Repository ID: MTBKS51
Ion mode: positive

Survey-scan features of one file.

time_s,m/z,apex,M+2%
13,186.958,3.7e1,-
15,157.999,6.7e1,-
21,186.954,4.6e1,-
22,158.000,6.8e1,-
22,145.929,4.3e1,-
27,145.930,3.6e1,-
30,118.941,4.2e1,-
37,117.934,3.9e1,-
40,118.942,3.8e1,-
40,112.111,5.5e1,-
42,129.136,5.0e1,-
43,151.033,1.4e2,-
43,202.966,1.1e2,-
43,268.940,9.3e1,-
43,100.023,8.2e1,-
43,123.039,7.9e1,-
43,265.925,6.8e1,-
43,639.849,6.6e1,-
43,414.868,5.9e1,-
43,642.842,5.6e1,-
43,410.903,5.4e1,-
43,428.879,5.1e1,-
43,328.887,4.5e1,-
43,312.907,9.7e1,-
43,214.911,9.4e1,-
43,263.927,8.8e1,-
43,183.959,8.5e1,-
43,640.851,8.3e1,-
43,184.959,7.4e1,-
43,222.903,6.5e1,-
43,398.891,6.5e1,-
43,540.852,5.9e1,-
43,267.922,5.6e1,-
43,105.002,5.4e1,-
43,132.997,5.4e1,-
43,238.880,5.3e1,-
43,224.898,5.2e1,-
43,151.950,5.1e1,-
43,216.946,5.0e1,-
43,542.859,4.7e1,-
43,153.948,4.2e1,-
43,386.898,3.7e1,-
43,105.963,3.6e1,-
43,110.266,3.3e1,-
44,115.987,3.7e1,-
44,130.017,3.6e1,-
44,149.951,8.9e1,-
47,1308.279,1.3e2,-
47,1388.244,1.0e2,-
47,207.887,8.0e1,-
48,462.745,1.3e2,-
48,1204.325,8.1e1,-
50,184.070,9.7e1,-
51,131.052,8.1e1,-
51,134.044,5.7e1,-
51,105.110,1.3e2,-
51,104.356,9.9e1,-
51,310.813,5.6e1,-
51,120.064,3.6e1,-
52,102.053,1.1e2,-
52,310.819,6.0e1,-
52,149.063,4.9e1,-
52,176.102,1.1e2,-
54,604.987,4.9e1,-
55,323.064,1.2e2,-
55,180.069,3.8e1,-
55,448.146,1.3e2,-
55,203.145,1.1e2,-
55,143.032,4.4e1,-
56,360.137,1.3e2,-
56,837.085,1.2e2,-
56,163.056,1.2e2,-
56,189.036,8.4e1,-
56,115.036,7.9e1,-
56,1006.181,7.6e1,-
56,157.011,7.1e1,-
56,177.038,6.7e1,-
56,1544.274,6.3e1,-
56,272.103,5.5e1,-
56,106.049,4.5e1,-
56,109.027,3.6e1,-
56,377.033,1.1e2,-
56,163.059,1.0e2,-
56,133.057,8.2e1,-
56,264.016,7.7e1,-
56,115.038,7.0e1,-
56,499.929,5.1e1,-
56,397.037,4.8e1,-
56,249.033,4.8e1,-
56,861.066,4.7e1,-
56,652.189,4.5e1,-
56,379.045,4.4e1,-
56,339.081,3.7e1,-
56,483.094,3.4e1,-
57,365.083,8.7e1,-
57,494.996,8.3e1,-
57,265.010,8.2e1,-
57,129.015,3.3e1,-
58,913.965,3.4e1,-
59,778.035,1.0e2,-
59,437.935,7.9e1,-
59,230.986,6.2e1,-
59,118.084,1.0e2,-
59,545.024,3.4e1,-
60,832.895,3.3e1,-
61,758.045,3.7e1,-
62,756.036,9.7e1,-
62,757.022,4.8e1,-
62,758.031,3.9e1,-
62,275.983,3.3e1,-
62,397.987,5.7e1,-
66,320.026,5.8e1,-
67,280.075,5.9e1,-
67,157.010,3.7e1,-
69,346.037,3.5e1,-
69,705.046,1.0e2,-
70,319.035,5.3e1,-
70,280.077,7.9e1,-
70,340.066,3.9e1,-
71,413.946,5.3e1,-
71,360.025,4.2e1,-
71,810.900,4.0e1,-
72,333.992,1.3e2,-
72,677.039,4.7e1,-
77,175.115,3.6e1,-
78,157.012,4.7e1,-
78,356.139,4.3e1,-
78,189.034,4.2e1,-
78,162.073,3.7e1,-
78,651.999,3.6e1,-
79,118.082,1.3e2,-
79,277.025,1.1e2,-
79,115.037,5.3e1,-
79,131.088,5.2e1,-
79,333.989,1.3e2,-
79,124.039,3.6e1,-
80,113.962,4.7e1,-
81,333.994,1.4e2,-
81,319.032,3.7e1,-
81,128.948,3.3e1,-
83,338.094,3.7e1,-
83,706.042,3.3e1,-
85,667.088,3.6e1,-
86,277.026,7.0e1,-
86,706.056,4.2e1,-
86,233.055,1.1e2,-
86,133.030,1.0e2,-
86,113.963,6.1e1,-
86,311.082,4.7e1,-
86,104.053,3.9e1,-
86,130.966,3.4e1,-
87,251.061,6.3e1,-
87,615.152,6.2e1,-
88,162.020,8.6e1,-
88,721.011,5.8e1,-
88,308.512,5.1e1,-
88,707.036,3.9e1,-
88,346.036,3.6e1,-
88,705.044,1.3e2,-
88,340.070,8.5e1,-
88,251.065,5.3e1,-
88,1080.011,3.2e1,-
89,664.078,1.0e2,-
89,113.960,4.4e1,-
90,482.086,1.2e2,-
90,1023.092,4.8e1,-
92,362.953,4.8e1,-
92,435.937,3.2e1,-
93,304.035,8.8e1,-
94,575.987,9.6e1,-
94,320.029,5.2e1,-
95,413.943,9.4e1,-
95,664.044,4.3e1,-
95,661.070,4.3e1,-
95,412.944,3.9e1,-
96,691.995,6.7e1,-
96,719.037,5.4e1,28
96,695.009,4.5e1,-
96,756.986,3.7e1,-
96,450.009,3.7e1,-
96,677.040,1.3e2,29
96,693.002,1.3e2,-
96,567.015,3.3e1,-
97,1052.016,1.1e2,51
97,663.047,1.0e2,-
97,397.974,7.3e1,-
97,302.056,5.5e1,-
97,1102.005,5.3e1,-
97,415.948,5.0e1,-
97,412.939,3.9e1,-
97,789.984,3.4e1,-
97,287.960,1.2e2,-
97,1022.051,4.1e1,-
97,810.911,4.0e1,-
97,335.996,3.8e1,-
98,454.967,4.3e1,-
99,335.992,3.6e1,-
100,130.047,8.4e1,-
101,228.959,6.0e1,-
101,256.958,3.4e1,-
101,326.954,3.4e1,-
103,228.963,4.6e1,-
110,322.099,3.6e1,-
112,484.094,1.1e2,-
112,312.119,6.7e1,-
113,308.073,1.2e2,-
113,355.062,5.3e1,-
113,136.072,4.3e1,-
113,320.078,3.5e1,-
113,165.053,9.1e1,-
113,538.106,4.8e1,-
114,166.068,5.5e1,-
114,186.953,4.5e1,-
116,241.148,4.3e1,-
117,286.081,3.4e1,-
119,128.950,5.7e1,-
120,141.957,1.3e2,-
120,138.089,4.7e1,-
120,186.951,4.5e1,-
120,473.191,7.8e1,-
120,412.147,4.9e1,-
122,164.071,9.9e1,-
122,116.068,6.8e1,-
122,148.047,4.5e1,-
122,149.039,3.4e1,-
123,180.067,5.0e1,-
127,130.965,7.4e1,-
127,102.011,4.1e1,-
133,127.037,4.2e1,-
134,303.079,7.9e1,-
134,229.101,7.9e1,-
134,132.047,6.6e1,-
134,692.063,4.8e1,-
134,145.048,4.1e1,-
134,303.073,7.6e1,-
134,347.001,5.9e1,-
135,282.147,9.6e1,-
135,582.136,4.9e1,-
135,233.977,4.7e1,-
136,323.057,4.8e1,-
136,287.102,4.0e1,-
139,128.950,6.4e1,-
141,146.057,8.1e1,-
142,403.101,6.5e1,-
143,180.064,8.3e1,-
143,227.069,8.0e1,-
143,130.007,4.4e1,-
145,211.077,1.2e2,-
146,397.015,3.5e1,-
146,125.021,5.5e1,-
146,358.998,5.0e1,-
146,143.034,3.6e1,-
147,138.053,4.8e1,-
149,111.018,3.3e1,-
151,327.038,5.0e1,-
151,127.036,9.6e1,-
151,118.030,5.4e1,-
151,109.027,4.1e1,-
151,749.998,3.9e1,-
151,385.089,3.3e1,-
152,461.944,8.0e1,-
152,431.983,6.3e1,-
152,166.031,5.1e1,-
152,148.023,4.2e1,-
153,454.152,7.8e1,-
153,131.047,4.7e1,-
154,167.087,1.0e2,-
154,121.083,6.8e1,-
158,158.078,1.4e2,-
158,130.965,8.6e1,-
158,358.079,8.5e1,-
158,342.105,5.0e1,-
158,365.177,3.9e1,-
159,162.052,5.2e1,-
162,220.113,1.3e2,-
164,282.968,6.7e1,-
164,206.040,4.6e1,-
164,182.043,3.2e1,-
168,313.999,4.4e1,-
169,299.046,7.2e1,-
169,283.071,7.0e1,-
169,534.002,6.3e1,-
169,278.118,4.7e1,-
169,188.106,8.6e1,-
169,174.966,4.9e1,-
171,113.962,1.3e2,-
171,130.964,8.3e1,-
171,102.009,4.0e1,-
173,186.954,6.4e1,-
176,111.017,4.1e1,-
177,130.008,3.9e1,-
177,102.012,4.3e1,-
178,285.993,3.3e1,-
181,239.144,3.3e1,-
181,239.139,3.3e1,-
184,111.019,4.0e1,-
185,158.000,1.1e2,-
186,128.952,5.7e1,-
188,349.092,6.9e1,-
188,117.089,6.6e1,-
189,342.166,4.1e1,-
190,339.977,4.2e1,-
192,413.120,3.7e1,-
193,173.019,3.4e1,-
193,189.071,6.7e1,-
194,102.014,4.4e1,-
200,209.052,1.1e2,-
200,865.175,9.1e1,-
200,819.131,8.3e1,-
200,737.181,7.6e1,-
200,623.151,6.7e1,-
200,438.107,3.4e1,-
200,951.988,3.3e1,-
200,942.132,1.0e2,-
200,449.045,6.9e1,-
200,185.119,6.9e1,-
200,368.092,6.1e1,-
200,753.038,6.1e1,-
200,871.048,6.1e1,-
200,367.086,4.8e1,-
200,1011.136,4.7e1,-
200,1040.102,4.7e1,-
200,543.194,4.6e1,-
200,189.044,4.3e1,-
200,138.125,3.9e1,-
200,351.086,3.9e1,-
200,1042.084,3.6e1,-
201,467.052,1.3e2,-
201,423.012,6.1e1,-
201,234.095,3.6e1,-
204,353.991,4.9e1,-
205,225.071,1.4e2,-
205,411.077,4.4e1,-
205,409.097,3.9e1,-
205,125.021,4.2e1,-
207,141.957,8.5e1,-
208,128.948,5.9e1,-
208,904.233,3.7e1,-
209,249.080,1.4e2,-
210,457.096,4.8e1,-
211,102.012,4.5e1,-
212,369.105,7.3e1,-
212,757.179,8.5e1,-
216,111.018,5.1e1,-
219,130.006,5.4e1,-
220,369.104,1.1e2,-
222,407.088,1.2e2,-
222,353.125,3.3e1,-
223,794.101,4.9e1,-
224,422.122,1.0e2,-
224,154.986,3.7e1,-
224,1137.246,3.3e1,-
227,102.011,4.6e1,-
228,154.990,3.3e1,-
229,826.117,1.1e2,-
229,549.154,6.7e1,-
229,405.149,3.3e1,-
229,487.032,1.3e2,-
229,409.095,1.2e2,-
229,233.080,8.7e1,-
229,1059.185,7.6e1,-
229,667.086,5.9e1,-
229,602.065,5.8e1,-
229,174.966,5.8e1,-
229,811.167,5.6e1,-
229,608.614,4.3e1,-
229,801.160,4.1e1,-
229,672.092,4.0e1,-
230,175.037,7.8e1,-
230,373.106,6.8e1,-
230,328.020,3.5e1,-
231,381.093,4.0e1,-
231,423.065,7.3e1,-
231,383.109,5.6e1,-
231,403.105,4.8e1,-
231,385.098,3.6e1,-
232,595.137,1.0e2,-
232,452.016,7.0e1,-
232,877.139,6.1e1,-
232,431.097,5.4e1,-
232,534.972,4.7e1,-
232,319.136,4.5e1,-
232,479.049,3.5e1,-
234,209.149,3.3e1,-
236,111.018,4.9e1,-
236,102.015,4.6e1,-
237,224.061,7.1e1,-
237,441.029,1.3e2,-
237,611.138,5.7e1,-
237,426.061,3.7e1,-
237,790.229,3.5e1,-
238,418.156,1.3e2,-
238,411.074,1.2e2,-
238,811.104,1.0e2,-
238,810.089,9.4e1,-
238,795.182,9.2e1,-
238,208.066,9.1e1,-
238,432.170,8.9e1,-
238,665.077,6.1e1,-
238,595.136,5.2e1,-
